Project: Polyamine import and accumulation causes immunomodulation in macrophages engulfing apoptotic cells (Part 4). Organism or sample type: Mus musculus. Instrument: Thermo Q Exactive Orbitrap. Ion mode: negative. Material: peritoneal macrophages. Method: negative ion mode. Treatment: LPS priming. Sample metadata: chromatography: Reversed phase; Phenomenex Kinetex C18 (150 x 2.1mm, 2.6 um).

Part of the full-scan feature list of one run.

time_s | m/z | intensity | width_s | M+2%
209 | 133.003 | 3.3e4 | 24 | -
209 | 216.052 | 2.5e4 | 30 | -
209 | 167.020 | 2.9e4 | 40 | -
209 | 140.024 | 3.8e4 | 25 | -
209 | 144.030 | 3.8e4 | 31 | -
209 | 204.052 | 2.6e4 | 25 | -
209 | 82.003 | 1.8e4 | 10 | -
210 | 165.041 | 5.8e4 | 60 | -
210 | 139.014 | 4.1e4 | 37 | -
210 | 100.022 | 2.6e4 | 43 | -
210 | 239.068 | 2.1e4 | 33 | -
210 | 102.001 | 2.1e4 | 36 | -
210 | 160.033 | 1.9e4 | 15 | -
210 | 89.013 | 1.4e5 | 43 | -
210 | 160.062 | 1.1e5 | 92 | -
210 | 131.043 | 6.6e4 | 56 | -
210 | 149.993 | 6.3e4 | 44 | -
210 | 96.019 | 4.9e4 | 41 | -
210 | 151.014 | 4.0e4 | 40 | -
210 | 203.093 | 1.9e4 | 86 | -
210 | 96.044 | 1.7e4 | 13 | -
210 | 167.056 | 1.7e4 | 4 | -
210 | 222.078 | 1.5e4 | 3 | -
210 | 180.030 | 1.4e4 | 2 | -
211 | 184.062 | 1.4e5 | 56 | -
211 | 229.084 | 5.5e4 | 65 | -
211 | 243.099 | 3.6e4 | 67 | -
211 | 164.009 | 2.8e4 | 23 | -
211 | 129.019 | 2.8e4 | 35 | -
211 | 225.089 | 1.4e5 | 55 | -
211 | 132.038 | 1.2e5 | 38 | -
211 | 201.088 | 6.0e4 | 53 | -
211 | 185.057 | 4.3e4 | 38 | -
211 | 173.057 | 3.9e4 | 39 | -
211 | 266.116 | 3.6e4 | 47 | -
211 | 212.068 | 2.8e4 | 30 | -
211 | 226.073 | 2.3e4 | 57 | -
211 | 139.061 | 2.1e4 | 87 | -
211 | 235.073 | 1.8e4 | 14 | -
211 | 255.232 | 1.7e4 | 4 | -
211 | 146.046 | 1.4e5 | 47 | -
211 | 198.078 | 1.4e5 | 92 | -
211 | 223.073 | 6.8e4 | 26 | -
211 | 239.104 | 4.4e4 | 47 | -
211 | 137.009 | 3.0e4 | 36 | -
211 | 176.093 | 2.6e4 | 27 | -
211 | 215.057 | 2.1e4 | 6 | -
211 | 218.104 | 1.9e4 | 93 | -
211 | 180.077 | 1.8e4 | 17 | -
211 | 111.038 | 1.8e4 | 4 | -
211 | 191.020 | 1.7e4 | 2 | -
211 | 185.009 | 1.6e4 | 6 | -
211 | 265.095 | 1.6e4 | 5 | -
212 | 133.014 | 1.5e5 | 37 | -
212 | 148.061 | 1.4e5 | 53 | -
212 | 188.057 | 1.1e5 | 60 | -
212 | 121.014 | 1.0e5 | 41 | -
212 | 252.100 | 9.4e4 | 47 | -
212 | 163.025 | 9.3e4 | 37 | -
212 | 211.073 | 9.1e4 | 47 | -
212 | 187.073 | 8.4e4 | 53 | -
212 | 169.051 | 8.3e4 | 42 | -
212 | 103.016 | 8.1e4 | 34 | -
212 | 237.089 | 6.7e4 | 58 | -
212 | 210.078 | 6.5e4 | 55 | -
212 | 185.046 | 5.3e4 | 26 | -
212 | 140.009 | 4.9e4 | 39 | -
212 | 227.068 | 3.5e4 | 19 | -
212 | 218.067 | 3.1e4 | 27 | -
212 | 105.032 | 3.1e4 | 30 | -
212 | 139.025 | 3.0e4 | 36 | -
212 | 125.009 | 2.7e4 | 26 | -
212 | 105.019 | 2.7e4 | 37 | -
212 | 217.084 | 2.4e4 | 73 | -
212 | 268.095 | 2.1e4 | 17 | -
212 | 305.126 | 2.1e4 | 24 | -
212 | 257.115 | 1.9e4 | 3 | -
212 | 168.040 | 1.7e4 | 22 | -
212 | 175.098 | 1.6e4 | 4 | -
212 | 150.030 | 1.5e5 | 55 | -
212 | 80.024 | 1.3e5 | 93 | -
212 | 124.998 | 9.5e4 | 38 | -
212 | 182.046 | 7.9e4 | 35 | -
212 | 186.041 | 6.0e4 | 25 | -
212 | 121.022 | 5.7e4 | 40 | -
212 | 144.043 | 5.0e4 | 38 | -
212 | 264.100 | 4.0e4 | 38 | -
212 | 132.006 | 3.9e4 | 24 | -
212 | 240.100 | 3.7e4 | 42 | -
212 | 166.025 | 3.7e4 | 43 | -
212 | 255.099 | 2.6e4 | 17 | -
212 | 201.041 | 2.5e4 | 25 | -
212 | 208.062 | 2.0e4 | 44 | -
212 | 94.924 | 1.8e4 | 9 | -
212 | 187.061 | 8.3e4 | 89 | -
212 | 151.025 | 5.5e4 | 38 | -
212 | 238.084 | 5.5e4 | 38 | -
212 | 187.081 | 3.0e4 | 65 | -
212 | 250.084 | 2.8e4 | 23 | -
212 | 224.093 | 2.6e4 | 34 | -
212 | 203.068 | 2.4e4 | 27 | -
212 | 197.046 | 1.9e4 | 6 | -
212 | 270.110 | 1.6e4 | 7 | -
212 | 244.083 | 1.6e4 | 3 | -
213 | 98.011 | 9.6e4 | 47 | -
213 | 82.016 | 7.6e4 | 40 | -
213 | 133.022 | 2.3e4 | 22 | -
213 | 171.041 | 1.7e4 | 7 | -
213 | 192.052 | 1.7e4 | 4 | -
214 | 173.009 | 2.3e4 | 29 | -
214 | 276.100 | 1.7e4 | 4 | -
214 | 239.077 | 1.3e4 | 4 | -
214 | 129.044 | 1.7e4 | 13 | -
214 | 142.040 | 8.3e4 | 60 | -
214 | 189.041 | 4.4e4 | 27 | -
214 | 119.007 | 3.6e4 | 24 | -
214 | 129.032 | 3.3e4 | 28 | -
214 | 212.057 | 3.2e4 | 25 | -
214 | 184.025 | 2.9e4 | 24 | -
214 | 167.035 | 2.6e4 | 30 | -
214 | 170.010 | 2.3e4 | 24 | -
214 | 214.109 | 1.5e4 | 5 | -
215 | 145.014 | 1.5e5 | 24 | -
215 | 114.008 | 7.4e4 | 22 | -
215 | 83.995 | 6.1e4 | 43 | -
215 | 145.998 | 5.5e4 | 24 | -
215 | 162.041 | 5.5e4 | 37 | -
215 | 105.008 | 5.0e4 | 23 | -
215 | 168.030 | 3.7e4 | 26 | -
215 | 152.009 | 3.7e4 | 27 | -
215 | 149.034 | 3.1e4 | 47 | -
215 | 160.025 | 2.6e4 | 29 | -
215 | 278.115 | 2.4e4 | 30 | -
215 | 190.036 | 2.3e4 | 39 | -
215 | 282.110 | 2.0e4 | 17 | -
215 | 293.127 | 2.0e4 | 37 | -
215 | 199.081 | 1.6e4 | 19 | -
215 | 156.007 | 1.6e4 | 8 | -
215 | 165.029 | 1.3e4 | 5 | -
215 | 100.014 | 7.3e4 | 44 | -
215 | 157.014 | 6.3e4 | 24 | -
215 | 171.030 | 6.1e4 | 25 | -
215 | 130.027 | 5.1e4 | 25 | -
215 | 165.004 | 2.3e4 | 17 | -
215 | 224.068 | 1.9e4 | 26 | -
215 | 131.060 | 1.6e4 | 4 | -
215 | 110.011 | 1.6e4 | 4 | -
215 | 137.058 | 1.5e4 | 3 | -
215 | 162.030 | 7.6e4 | 38 | -
215 | 160.014 | 6.6e4 | 24 | -
215 | 169.014 | 3.5e4 | 23 | -
215 | 172.050 | 3.1e4 | 28 | -
215 | 164.065 | 2.7e4 | 53 | -
215 | 147.038 | 2.4e4 | 38 | -
215 | 249.089 | 1.8e4 | 9 | -
215 | 135.062 | 1.6e4 | 3 | -
216 | 155.864 | 1.4e4 | 3 | -
216 | 76.986 | 4.9e4 | 52 | -
216 | 128.024 | 3.6e4 | 25 | -
216 | 116.001 | 1.8e4 | 7 | -
216 | 167.056 | 1.5e4 | 4 | -
217 | 227.104 | 4.7e4 | 53 | -
217 | 91.012 | 3.3e4 | 26 | -
217 | 174.030 | 3.3e4 | 27 | -
217 | 251.104 | 2.1e4 | 54 | -
217 | 253.095 | 1.9e4 | 13 | -
217 | 199.025 | 1.4e4 | 5 | -
217 | 118.014 | 2.7e4 | 29 | -
217 | 81.003 | 2.2e4 | 41 | -
217 | 147.006 | 1.9e4 | 7 | -
217 | 122.046 | 1.4e4 | 4 | -
217 | 89.994 | 2.5e4 | 47 | -
217 | 67.000 | 2.3e4 | 37 | -
217 | 136.033 | 2.0e4 | 16 | -
217 | 192.052 | 1.9e4 | 3 | -
218 | 199.073 | 8.3e4 | 55 | -
218 | 160.038 | 1.9e4 | 16 | -
218 | 276.100 | 1.8e4 | 3 | -
218 | 188.020 | 1.5e4 | 6 | -
218 | 124.003 | 1.7e4 | 4 | -
218 | 158.035 | 7.8e4 | 43 | -
218 | 142.025 | 3.2e4 | 32 | -
218 | 181.036 | 1.6e4 | 6 | -
218 | 93.021 | 1.5e4 | 5 | -
219 | 119.047 | 1.2e5 | 52 | -
219 | 96.031 | 6.9e4 | 37 | -
219 | 77.013 | 3.7e4 | 39 | -
219 | 174.049 | 1.8e4 | 7 | -
219 | 109.014 | 3.5e4 | 38 | -
219 | 135.062 | 1.6e4 | 4 | -
219 | 175.025 | 5.6e4 | 37 | -
219 | 183.030 | 3.6e4 | 25 | -
220 | 205.965 | 2.7e4 | 11 | -
220 | 291.111 | 2.2e4 | 27 | -
220 | 226.092 | 1.9e4 | 38 | -
220 | 147.043 | 1.9e4 | 4 | -
220 | 249.089 | 1.6e4 | 2 | -
220 | 265.095 | 1.5e4 | 3 | -
220 | 201.052 | 1.8e4 | 4 | -
220 | 150.888 | 1.7e4 | 4 | -
